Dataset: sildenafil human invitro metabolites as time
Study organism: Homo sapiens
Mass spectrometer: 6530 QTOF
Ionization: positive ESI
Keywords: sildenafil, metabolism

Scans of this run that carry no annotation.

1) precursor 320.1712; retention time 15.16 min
100.0468 100
101.0475 16
101.0655 10
114.0534 15
116.9599 12
129.0760 21
136.1089 10
136.1304 6
137.9597 6
142.0656 13
147.0488 28
188.9012 19
188.9410 7
196.8638 18
198.9198 7
202.9046 46
207.1078 12
256.8333 7

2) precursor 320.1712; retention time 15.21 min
100.0478 100
100.1168 7
101.0494 30
109.0325 15
109.0595 9
115.0506 43
118.9144 23
122.9332 9
122.9723 5
124.8384 6
129.1276 8
154.9895 7
156.9604 28
184.9212 28
200.9145 47
202.9077 50
214.8421 10
223.8276 42

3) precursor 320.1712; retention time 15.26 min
100.0489 100
101.0485 63
113.0353 4
127.0624 7
128.9455 14
172.9244 12
184.8978 20
194.1577 5
202.9115 69
203.0694 5
208.0465 15
214.8703 7
220.9178 23
268.1042 6

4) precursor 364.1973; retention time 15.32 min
109.1046 15
136.0604 27
145.1656 19
150.0249 23
152.9047 15
152.9281 15
160.9030 100
176.9893 15
186.8659 20
198.8914 41
232.8677 22
241.9998 17
244.9310 17
245.8883 65
273.3408 30
279.0519 14
314.1007 15
336.7336 25

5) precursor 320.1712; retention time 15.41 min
100.0502 100
100.9902 30
118.9235 14
122.9419 18
125.0545 29
140.9252 5
149.9825 26
154.9702 56
156.9939 7
160.9083 19
168.8814 9
184.8980 16
190.9647 11
200.9271 20
202.9170 10
208.9897 25
222.1981 8
246.8829 8

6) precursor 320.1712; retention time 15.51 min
100.0500 100
101.0623 30
103.8675 5
104.0583 26
120.9534 15
125.0558 8
128.9464 6
130.9554 32
141.0707 17
141.1071 5
174.8824 11
184.9006 23
202.9077 38
203.1447 10
206.9483 12
214.9342 11
230.1008 10
232.8974 5

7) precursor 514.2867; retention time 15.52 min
100.0468 100
141.0545 6
161.0786 4
175.8727 5
208.1943 6
256.2579 5
259.0513 30
259.1040 6
265.0982 4
269.0636 7
270.8171 31
303.0210 7
328.1829 6
333.1674 9
333.4123 5
338.8399 33
348.7509 23
495.9326 5

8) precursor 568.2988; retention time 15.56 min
100.0456 58
106.9195 21
112.9144 32
125.0610 33
127.8303 42
160.1385 65
197.0951 82
286.3217 24
307.3084 29
307.7557 64
314.0386 44
319.8782 26
322.7497 100
337.9306 47
338.0775 27
438.4760 22
464.5621 44
531.0461 42

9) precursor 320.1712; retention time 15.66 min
100.0475 100
100.9926 6
101.0617 6
125.0544 12
146.9049 5
171.0631 5
184.8990 7
186.8468 4
200.8815 5
200.9322 12
202.9053 70
215.1519 5
220.9161 6

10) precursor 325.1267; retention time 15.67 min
118.9266 54
136.0544 13
136.8751 30
136.9238 20
139.0350 19
140.9073 60
145.0849 51
163.8695 15
164.8753 36
168.8836 14
172.9371 13
186.9350 100
196.9021 22
202.9096 71
220.9225 41
246.7996 25
276.7675 6
277.1088 6

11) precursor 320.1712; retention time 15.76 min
100.0478 100
116.0703 15
120.9537 13
121.0046 10
131.8848 25
140.9480 41
147.1024 12
148.8355 21
152.9057 31
172.8650 45
183.0072 13
184.0743 49
184.1125 16
202.8976 15
220.9079 16
238.8845 17
270.1129 7
291.8662 13

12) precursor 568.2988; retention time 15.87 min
100.0481 100
136.0775 31
172.0759 27
187.7936 16
200.2520 9
210.9209 13
211.1183 15
225.0829 48
228.9341 25
243.2881 11
280.7656 10
325.1173 17
365.8123 8
384.7420 11
421.1538 17
426.8950 33
453.2435 21
463.0706 12

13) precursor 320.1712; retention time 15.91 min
100.0499 100
112.0345 23
122.9422 8
125.0613 6
126.0554 8
136.9268 9
137.0700 5
173.0700 13
173.1038 5
202.9106 5
214.8596 10

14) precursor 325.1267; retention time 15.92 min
113.9752 8
120.0757 11
120.9517 19
141.1804 5
144.9100 27
163.0463 6
180.8935 15
180.9357 5
184.8937 17
202.9007 100
203.0862 6
204.9079 11
204.9537 5
206.9267 13
227.0645 10
228.9245 6
229.8858 5
243.1361 8

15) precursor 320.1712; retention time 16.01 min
100.0459 100
102.1030 7
109.9656 9
120.8405 6
125.0527 27
126.0997 23
128.8792 6
140.9467 19
152.9032 53
153.9156 43
166.0777 14
186.9199 14
202.9028 36
243.1429 14
244.8735 25
245.0034 6
255.0503 7
285.8090 7

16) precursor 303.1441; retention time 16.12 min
102.9394 15
112.0774 17
119.0320 16
143.0092 18
144.0528 23
146.0345 24
151.0408 44
151.9940 86
155.0077 72
155.0493 14
159.0657 61
184.9000 7
202.0218 100
202.0786 13
206.8114 8
212.8682 19
212.9259 13
217.0460 33

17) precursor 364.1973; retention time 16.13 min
120.0283 28
129.0026 9
129.9092 7
132.0750 10
134.0983 21
136.0498 19
136.9388 13
151.0306 10
159.9292 7
161.0568 12
172.8833 11
189.8466 35
213.8752 6
221.0702 17
232.8654 100
232.9953 6
282.0976 6
341.1167 5

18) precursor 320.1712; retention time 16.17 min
100.0508 100
113.0643 16
120.9357 10
124.9390 34
125.0625 24
126.0652 68
126.9991 18
130.9870 27
131.0431 29
139.0143 10
148.0804 8
152.8940 32
182.9044 14
183.1186 9
197.0244 13
202.9108 14
220.9139 26
225.0204 9

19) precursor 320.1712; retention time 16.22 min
100.0450 100
103.9595 5
105.1375 4
107.9015 32
110.0566 10
112.0238 9
125.0567 17
132.8999 9
140.9160 25
141.9063 7
148.8414 7
156.0115 8
201.8691 16
202.9156 31
220.9076 15
256.1755 6
276.7389 6

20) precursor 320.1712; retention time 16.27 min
100.0469 75
117.0800 37
117.1262 12
125.0601 22
128.9352 15
130.1659 6
136.9236 14
139.0418 24
151.1123 13
157.8769 14
158.9100 7
167.8433 5
184.9084 24
202.9089 100
202.9659 14
240.8545 19
246.1376 10
280.2302 6

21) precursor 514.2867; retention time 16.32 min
100.0467 100
100.9684 5
129.1054 14
136.0626 25
242.0603 20
254.1135 8
276.9715 14
277.0244 5
305.2094 9
392.2680 13

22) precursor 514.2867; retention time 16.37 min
100.0477 100
112.0073 11
121.9712 8
124.0337 15
143.0811 6
182.9930 26
184.7971 5
280.8762 15
280.9334 5
286.8161 18
293.0864 5
299.0842 5
330.4066 6
362.8080 13
381.7981 6
425.3747 5
449.4332 6
466.1666 15

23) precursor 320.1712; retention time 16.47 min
100.0027 4
100.0488 100
101.0487 11
114.8822 5
136.8963 6
143.9311 12
156.8888 16
156.9273 5
158.9366 9
202.9011 33
258.8763 7

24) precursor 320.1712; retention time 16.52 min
100.0480 100
125.0586 18
136.9294 22
141.0063 6
159.9003 9
162.8493 5
171.0600 19
172.8514 7
176.9074 24
178.9469 16
179.0806 11
184.9294 8
186.8360 21
186.9251 5
202.9065 43
218.2070 6
256.8243 13
300.8313 18

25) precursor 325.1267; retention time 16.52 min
114.9194 10
115.0402 15
120.9557 19
135.0370 24
146.9328 30
153.1235 9
158.9120 46
162.9080 13
164.8699 35
168.9261 18
172.9350 34
175.8537 14
202.9097 100
220.9237 29
231.8622 22
240.0917 10
268.1244 8
319.3614 14

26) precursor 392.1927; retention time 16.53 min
100.0482 100
101.0539 17
113.9947 7
134.9304 17
146.0782 33
157.0612 25
192.8536 19
196.8904 17
198.8923 10
198.9400 5
200.9475 11
201.8625 9
214.8526 8
222.1465 22
238.8680 10
263.2513 5
274.8347 10
319.8296 4

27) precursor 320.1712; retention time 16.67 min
100.0496 100
125.0587 7
128.0566 8
128.8700 30
131.0880 19
136.0709 16
140.9957 11
148.8770 7
167.9529 13
172.9300 37
174.8809 22
186.9190 9
201.0052 7
202.9050 97
202.9987 8
220.9140 8
255.0756 49
264.8792 22

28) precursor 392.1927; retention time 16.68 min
100.0471 51
101.0483 100
102.9446 42
120.0097 10
136.8796 9
140.9177 23
200.9252 18
206.0589 22
208.8597 16
212.8324 34
217.9140 26
229.8971 17
237.1401 16
292.8537 14
319.0983 18
330.7501 7
363.9861 7
370.4474 8

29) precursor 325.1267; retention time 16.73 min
109.0454 100
123.0131 14
132.0890 11
165.1215 10
166.0640 13
202.0716 16
204.9062 11
215.0947 18
215.8680 27
220.9146 31
221.0467 46
227.0688 55
234.0720 20
244.0697 26
246.1058 16
250.1006 22
261.1506 16
294.2741 10

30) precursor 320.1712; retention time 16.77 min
100.0512 100
101.0424 22
110.0758 35
125.0598 13
126.1096 9
138.9294 20
157.0070 10
160.0853 7
171.0637 20
182.9061 10
185.1016 12
192.8826 11
192.9095 7
202.9099 17
220.9123 16
224.8837 10
232.8636 11
282.8672 12

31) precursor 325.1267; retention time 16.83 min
109.0450 100
116.0486 6
127.0509 10
172.9484 9
195.0648 6
197.8813 5
202.9108 6
214.0717 7
220.9196 4
227.0799 13
228.8819 7
232.8824 5
233.0787 5
234.0672 15
245.0617 5
246.0723 16
247.0707 6

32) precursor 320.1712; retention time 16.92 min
100.0468 100
100.9512 20
101.0502 15
105.0702 23
125.0562 19
132.9114 16
139.0384 9
142.0123 28
167.0717 8
168.8990 10
171.0711 9
194.8386 13
202.9086 20
206.8259 25
220.9199 29
232.8590 24
263.0642 5
265.1251 9

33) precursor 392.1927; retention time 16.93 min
100.0457 100
101.0493 15
154.9111 11
157.0922 9
175.0954 10
180.0926 16
220.8633 12
253.2587 8
267.1285 13
269.8020 10

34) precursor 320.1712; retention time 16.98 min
100.0463 100
100.9245 25
100.9504 5
101.0474 20
107.0761 8
108.0391 11
125.0574 80
158.9249 19
160.9524 12
168.8465 10
170.0707 11
171.9235 8
187.8603 6
191.0487 5
202.9088 15
284.1322 4

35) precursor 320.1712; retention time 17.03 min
100.0478 100
101.0622 20
104.9685 5
117.0684 7
188.8934 7
202.9097 64
220.9173 14
232.7345 5
311.9030 5

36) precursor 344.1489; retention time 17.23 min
116.0460 21
136.0495 44
166.0989 100
172.0458 16
187.0646 23
192.1106 16
200.0804 23
202.0782 29
215.0499 16
217.1107 29
227.0921 33
229.0686 26
230.0795 28
231.1208 40
233.1065 62
255.1247 23
299.1186 64
300.1071 15

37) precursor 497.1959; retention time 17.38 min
126.0311 18
127.0353 24
137.0553 61
148.0677 9
206.2480 24
210.0255 29
274.9828 29
306.0160 39
307.1180 14
311.1599 27
334.1417 100
350.3068 13
364.6527 9
364.7420 49
379.8159 9
390.1751 9
430.4322 9
462.4875 11

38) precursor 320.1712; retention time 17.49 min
100.0451 100
100.1015 7
101.1250 8
102.0818 4
116.9854 7
117.0152 5
120.9496 19
128.9889 12
173.9713 20
184.8843 17
202.9086 35
220.0890 8
220.9127 11
238.8253 18
244.8869 4
284.1350 5
289.0431 4

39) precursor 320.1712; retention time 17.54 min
100.0488 100
100.9479 25
103.0452 8
107.0684 6
116.8700 42
116.9222 9
117.1374 12
125.0552 72
171.0690 23
172.9284 17
202.9029 32
215.8633 24
233.0371 31
276.0640 8
293.0578 11
295.9255 7
304.1655 9
310.7199 10

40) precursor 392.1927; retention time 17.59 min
100.0440 100
100.1119 15
131.0816 71
140.9257 10
141.0092 35
196.2437 9
197.1442 64
202.9122 21
208.8804 9
208.9416 61
212.9457 10
227.7993 39
255.0927 19
256.8382 18
256.8922 11
263.0984 40
275.8448 45
312.1554 21

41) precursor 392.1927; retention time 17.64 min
100.0461 100
112.8939 4
156.8897 15
173.1426 4
202.9178 7
216.8654 4
232.8633 7
247.9067 5
252.0455 8
254.0928 7
262.8771 18
276.9765 11
293.8458 8
312.1585 6

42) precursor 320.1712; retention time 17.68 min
100.0450 98
101.0502 22
109.1016 10
120.9504 30
128.9406 6
134.8902 12
146.0718 5
153.0519 8
158.1749 5
171.0640 7
182.9056 17
184.9070 14
186.9032 7
202.9081 100
207.9115 4
214.8770 5
237.0838 4
261.9908 7

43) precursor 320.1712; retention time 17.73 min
100.0516 100
100.1038 6
109.0273 8
120.0865 23
125.8883 5
126.0594 10
130.0550 30
135.0767 7
172.8619 14
202.9068 31
203.1111 33
213.0785 4
240.8548 4
242.0392 4
246.8363 9
256.8708 8
270.1410 4

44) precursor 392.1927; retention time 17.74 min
100.0488 100
108.0405 22
128.9415 44
135.0886 9
139.8351 12
148.0329 10
149.9529 17
156.8882 21
163.9599 8
164.0605 11
168.1013 25
174.9564 12
211.1131 8
215.0768 42
216.7560 12
238.7541 8
278.8880 28
336.8414 46

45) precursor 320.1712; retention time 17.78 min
100.0154 15
100.0491 100
115.9544 18
129.9225 6
133.0932 21
135.9483 5
164.8967 6
182.9123 8
184.9048 32
202.9070 47
213.8498 27
214.8642 25
218.2580 4
222.2607 5
231.7870 5
239.8608 4

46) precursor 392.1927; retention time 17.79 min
100.0453 100
101.0443 19
174.8662 18
186.9696 33
190.9442 11
202.8705 7
216.8891 14
216.9185 8
219.0405 15
232.8611 9
243.8760 7
269.7849 8
280.8955 9
282.8841 8
286.7829 13
289.8377 12
312.1559 17
316.1462 17

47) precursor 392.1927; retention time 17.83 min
100.0481 100
131.9285 4
140.9266 10
145.1447 5
152.0693 8
156.8908 8
165.0649 14
172.9316 16
195.1005 8
198.9430 5
233.8775 9
244.8555 6
247.0974 17
262.7758 5
323.0692 4

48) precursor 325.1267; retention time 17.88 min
104.0488 5
105.0410 6
117.9511 5
124.0552 7
131.0170 17
140.0715 23
152.0152 5
155.0085 7
160.1158 26
172.8570 8
174.9075 18
202.9092 100
203.0230 13
204.8994 28
206.0769 7
220.9231 29
225.0290 5
275.1413 5

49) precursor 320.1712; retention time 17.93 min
100.0462 100
101.9747 6
109.9829 5
118.9197 11
127.0436 13
132.9617 10
140.9076 6
140.9487 18
148.1106 7
155.0748 11
159.9000 5
173.0685 17
184.8917 9
188.8965 18
202.9096 18
220.9124 10
242.0962 21
291.1590 18

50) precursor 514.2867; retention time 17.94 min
100.0492 100
102.0619 15
115.0758 45
117.0513 53
163.0689 12
209.8246 9
214.9176 8
215.1333 22
227.0629 12
254.7752 8
301.0723 8
301.8736 5
331.4067 16
370.9192 12
418.9429 7
430.9419 5
436.0506 9

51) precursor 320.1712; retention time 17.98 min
100.0453 100
101.0481 42
101.0777 14
110.9536 21
126.0525 34
131.0885 45
135.8987 39
135.9214 25
156.8916 31
200.9911 37
201.0343 13
202.9018 50
202.9490 9
212.8632 20
213.8495 21
214.0145 9
220.9122 39
267.0347 13

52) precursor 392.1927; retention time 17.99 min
100.0467 100
136.0592 28
144.0826 15
157.9007 14
163.0713 25
172.9310 52
173.0910 8
214.8662 51
214.9040 11
226.0460 23
226.0979 9
242.8589 20
242.9254 9
258.0066 7
260.8613 10
270.8222 10
307.7904 9
359.0012 7

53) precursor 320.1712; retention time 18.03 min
100.0465 100
105.0703 17
105.0942 12
108.9729 21
123.0828 11
125.0640 36
130.9558 14
140.9515 48
153.0725 12
172.9135 21
184.8946 62
200.8728 65
200.9168 22
200.9494 9
202.9082 82
214.8578 10
220.9177 23
274.8545 10

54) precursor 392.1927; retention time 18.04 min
100.0494 100
122.0524 9
122.0768 4
158.8811 6
179.9026 34
204.0889 9
222.8933 10
228.0201 5
256.8560 5
271.7827 17
284.7912 16
316.7957 15
349.1667 4

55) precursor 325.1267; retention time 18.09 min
104.0485 98
133.0668 45
134.8734 7
136.8775 5
136.9355 10
149.1844 8
152.9108 8
160.9225 6
179.9095 15
179.9425 6
185.2119 13
188.9122 16
200.1723 13
202.9102 100
226.1513 10
260.7404 5
262.2908 5
283.7490 20

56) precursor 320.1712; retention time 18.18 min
100.0489 100
108.9040 19
110.0592 14
118.9168 20
119.0836 21
125.0622 20
126.0591 14
132.0377 5
137.0609 13
140.9436 13
144.9194 9
162.9001 8
190.8685 10
201.2387 8
202.9067 57
215.9462 7
272.2620 7
303.9995 22

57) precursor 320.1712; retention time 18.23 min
100.0480 100
101.0538 12
103.8869 5
106.0704 19
120.9522 20
128.9415 13
140.9810 14
155.8869 5
168.9109 14
172.9373 16
184.8981 27
196.9635 6
200.8686 17
202.9085 6
202.9310 5
214.8268 9
243.7544 5
250.8549 10

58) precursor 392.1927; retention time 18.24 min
100.0454 100
105.0527 17
112.9895 14
115.0061 31
115.0370 12
156.8899 13
168.9179 5
170.0681 9
185.1330 6
204.8775 7
218.9055 7
220.9788 8
251.1256 14
274.8494 19
274.8951 8
303.7754 18
359.1840 10
384.1963 8

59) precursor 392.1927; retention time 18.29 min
100.0471 100
101.0616 9
115.0037 21
125.0592 21
129.0301 7
140.9214 35
183.8672 12
210.1243 21
215.8631 25
216.8884 14
226.0957 26
226.1553 8
232.8732 26
244.9223 24
262.8540 45
274.8312 29
284.7984 31
308.0516 8

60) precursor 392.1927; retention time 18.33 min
100.0180 10
100.0474 100
100.1056 9
100.8862 6
112.9886 5
121.9797 17
122.0680 39
136.9280 17
150.0959 5
166.9853 5
183.0367 9
186.0644 28
218.8696 12
232.8672 20
238.8674 14
240.8661 12
240.8923 9
287.8146 6

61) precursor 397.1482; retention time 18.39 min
137.0551 100
150.0352 50
177.0598 44
207.0318 12
213.0299 12
217.8203 11
223.0768 16
224.1271 24
226.8731 30
232.9385 68
232.9849 19
252.1622 13
270.2402 25
294.8399 51
323.9737 12
324.9375 11
325.1136 39
391.7101 14

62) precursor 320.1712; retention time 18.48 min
100.0473 100
101.0503 41
103.9546 11
116.9650 15
125.0534 11
128.0604 7
140.9139 20
141.0300 12
144.0899 12
147.8375 18
153.8724 23
164.9017 15
168.9111 14
174.9250 6
182.9208 28
186.9179 6
202.9108 31
268.8630 6

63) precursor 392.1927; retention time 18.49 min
100.0500 100
101.0471 98
102.0678 8
130.0074 8
132.0830 16
148.9715 40
160.9071 8
181.9700 40
198.8804 46
199.0630 9
204.7581 9
232.8608 8
234.9280 32
237.0883 36
251.9297 10
292.8491 34
305.7905 10
335.0691 8

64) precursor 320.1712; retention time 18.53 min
100.0474 100
123.0890 9
125.0571 32
140.9161 43
150.9462 6
160.1137 6
168.9055 13
176.1177 5
180.9027 7
184.8953 16
188.9146 5
188.9372 4
202.9052 27
210.8870 6

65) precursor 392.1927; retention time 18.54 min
100.0507 100
101.0436 34
139.8629 21
139.8876 12
142.0704 12
167.9087 38
172.8566 10
172.9282 39
183.0823 15
198.8799 41
216.9150 16
239.1451 7
239.9929 7
244.9018 34
245.7493 7
263.1125 9
286.9027 11
328.3781 12

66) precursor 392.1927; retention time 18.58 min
100.0477 100
100.9316 6
110.1019 20
112.8951 18
128.0436 4
172.9374 14
184.9158 18
201.9200 12
205.0279 9
216.9173 11
230.1273 6
287.7799 5
290.8879 6
298.9431 8
321.9754 6
322.0756 50
342.8408 6
358.0671 6

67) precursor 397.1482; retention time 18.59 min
114.0864 15
119.0897 62
135.0811 75
138.8590 52
152.0584 36
152.0855 17
157.0943 60
160.9842 20
167.0794 26
175.0764 21
188.7881 19
214.8646 28
215.1064 26
308.8005 17
323.8039 100
325.1292 36
331.8643 17
367.2257 15

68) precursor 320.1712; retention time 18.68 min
100.0488 100
101.0480 11
103.9859 11
113.0561 24
122.9472 34
125.0577 40
130.8965 11
168.8973 24
179.9501 8
181.9679 10
188.9158 9
197.8756 33
202.9069 35
205.7976 8
220.9232 9
231.1207 13
274.2129 30
315.2876 8

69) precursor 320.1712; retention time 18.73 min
100.0480 53
100.9164 11
101.0506 45
101.0919 10
125.0572 21
128.8624 8
129.0671 15
140.9100 25
148.0753 22
153.0712 12
162.0838 23
186.9089 12
201.9170 15
202.9055 100
219.0295 22
238.1816 8
262.1407 11
306.3494 15

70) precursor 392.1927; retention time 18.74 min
100.0498 100
111.0407 16
135.9548 5
140.9125 21
158.0927 11
158.9719 20
160.9025 25
220.9236 7
231.8607 8
232.8716 14
244.8961 5
249.7840 5
257.9906 9
269.7951 13
286.7888 11
296.0143 4
310.1453 6
359.0660 9

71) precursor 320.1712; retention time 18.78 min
100.0462 100
101.0454 10
116.9001 11
120.0657 9
121.0713 9
125.0613 27
149.0592 9
156.9516 18
157.0986 17
171.8568 8
186.9122 7
198.9198 4
200.9147 10
202.9121 45
213.9061 8

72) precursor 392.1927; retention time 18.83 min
100.0502 100
101.0471 51
101.1408 8
111.9442 12
113.9041 28
118.9218 9
121.0836 20
168.0427 40
210.8897 69
220.9251 13
232.8625 62
234.1006 19
249.0073 13
254.8341 31
274.8391 11
292.1271 10
369.7182 12
378.7204 12

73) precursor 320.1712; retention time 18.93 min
100.0462 100
101.0509 27
106.0688 32
109.0657 39
115.9144 11
136.9289 26
137.0518 59
161.0628 22
176.8907 8
184.8959 9
202.9148 13
203.7999 28
220.9136 28
266.7458 9
292.9304 11
315.1349 11
315.1728 8
317.7318 10

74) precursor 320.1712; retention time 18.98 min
100.0486 100
100.9272 5
101.0548 16
140.9458 4
144.9214 11
151.0771 8
159.9067 11
169.1031 15
172.9553 6
190.0536 13
202.9146 9
203.1519 8
204.9249 5
220.9332 4
244.8863 8
